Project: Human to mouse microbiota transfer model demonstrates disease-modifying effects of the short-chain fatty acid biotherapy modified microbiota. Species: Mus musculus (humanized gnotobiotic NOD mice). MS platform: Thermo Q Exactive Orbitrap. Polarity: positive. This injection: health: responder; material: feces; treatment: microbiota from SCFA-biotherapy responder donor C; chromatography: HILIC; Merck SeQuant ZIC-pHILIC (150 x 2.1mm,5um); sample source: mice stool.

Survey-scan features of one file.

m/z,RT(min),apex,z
185.0927,8.19,1.8e7,1
250.1078,8.19,1.1e7,-
226.0716,8.19,7.7e6,1
224.0923,8.21,6.9e6,-
186.0767,8.21,6.5e6,-
241.1184,8.21,5.7e6,-
178.0902,8.27,1.0e8,1
198.0767,8.27,1.2e7,1
113.0711,8.27,5.9e6,-
217.1187,8.27,5.5e6,-
297.1447,8.33,1.9e7,1
244.1185,8.33,1.2e7,1
352.1989,8.33,6.1e6,1
158.0816,8.34,4.3e7,-
128.0821,8.34,6.4e6,-
246.1340,8.34,5.4e6,-
219.0870,8.39,6.7e6,-
218.1028,8.40,1.5e7,-
311.1033,8.40,5.6e6,-
401.1154,8.45,6.4e6,1
283.1416,8.46,7.1e6,-
192.0885,8.52,1.6e7,-
152.0710,8.54,6.3e6,-
234.0990,8.55,1.7e7,1
238.0717,8.57,1.8e7,1
190.0505,8.60,1.4e7,1
264.1344,8.60,1.0e7,-
375.1929,8.60,6.9e6,-
134.0815,8.62,2.1e7,1
116.0708,8.62,1.5e7,-
319.1292,8.62,1.2e7,1
250.1190,8.62,9.1e6,1
214.1193,8.69,7.9e6,-
242.1141,8.72,1.3e7,1
270.0968,8.72,7.0e6,-
220.1185,8.74,1.0e7,-
248.1137,8.74,9.6e6,-
256.1182,8.74,8.6e6,-
160.1336,8.75,2.9e7,1
229.1187,8.77,1.4e8,-
251.1013,8.78,1.2e7,-
230.1222,8.81,1.6e7,1
200.0924,8.83,2.7e7,1
172.0973,8.83,2.0e7,1
229.0981,8.84,5.8e6,-
222.1163,8.87,4.3e7,1
349.1610,8.87,1.2e7,-
167.0456,8.90,1.7e7,1
257.1134,8.92,1.3e7,-
227.1396,8.92,6.4e6,-
285.1568,8.93,1.0e7,1
190.1079,8.95,1.2e7,1
196.0975,8.96,1.3e7,1
126.0552,8.96,1.3e7,1
300.1201,8.98,1.1e7,1
256.1300,8.99,7.9e6,1
384.1773,9.04,5.3e6,1
269.1249,9.05,1.1e7,-
308.1973,9.05,7.9e6,1
230.0486,9.07,1.9e7,1
230.1503,9.07,9.1e6,1
208.0644,9.07,8.4e6,-
130.1593,9.07,6.7e6,-
264.0983,9.13,1.9e7,1
258.1453,9.13,7.3e6,1
180.1024,9.19,9.6e7,1
171.0769,9.21,1.8e7,1
231.0847,9.21,1.4e7,-
236.0783,9.21,8.7e6,-
373.2337,9.22,7.0e6,1
197.0927,9.22,6.8e6,1
214.1081,9.25,1.3e7,-
379.1715,9.25,5.6e6,1
164.0922,9.25,5.3e6,-
188.0923,9.27,1.9e7,-
209.1036,9.27,8.6e6,-
269.1129,9.27,7.6e6,1
616.1874,9.27,6.2e6,1
238.1191,9.28,1.6e7,1
136.0621,9.30,1.7e7,1
240.0983,9.30,1.4e7,-
271.1294,9.30,6.4e6,-
237.0854,9.31,8.7e6,-
137.0461,9.34,4.4e7,1
215.1031,9.36,9.5e7,1
268.1181,9.39,1.1e7,-
450.1612,9.40,1.5e7,-
278.0890,9.40,8.0e6,-
156.0659,9.40,6.7e6,-
176.0922,9.42,8.7e6,1
187.0719,9.43,1.1e7,-
146.0815,9.45,1.6e7,1
273.1449,9.48,1.4e7,-
258.1089,9.49,2.0e7,1
146.1179,9.49,1.0e7,1
325.1517,9.54,7.3e6,-
216.1348,9.54,5.8e6,-
166.0728,9.56,2.6e7,1
112.0395,9.56,7.3e6,-
376.1607,9.56,5.9e6,1
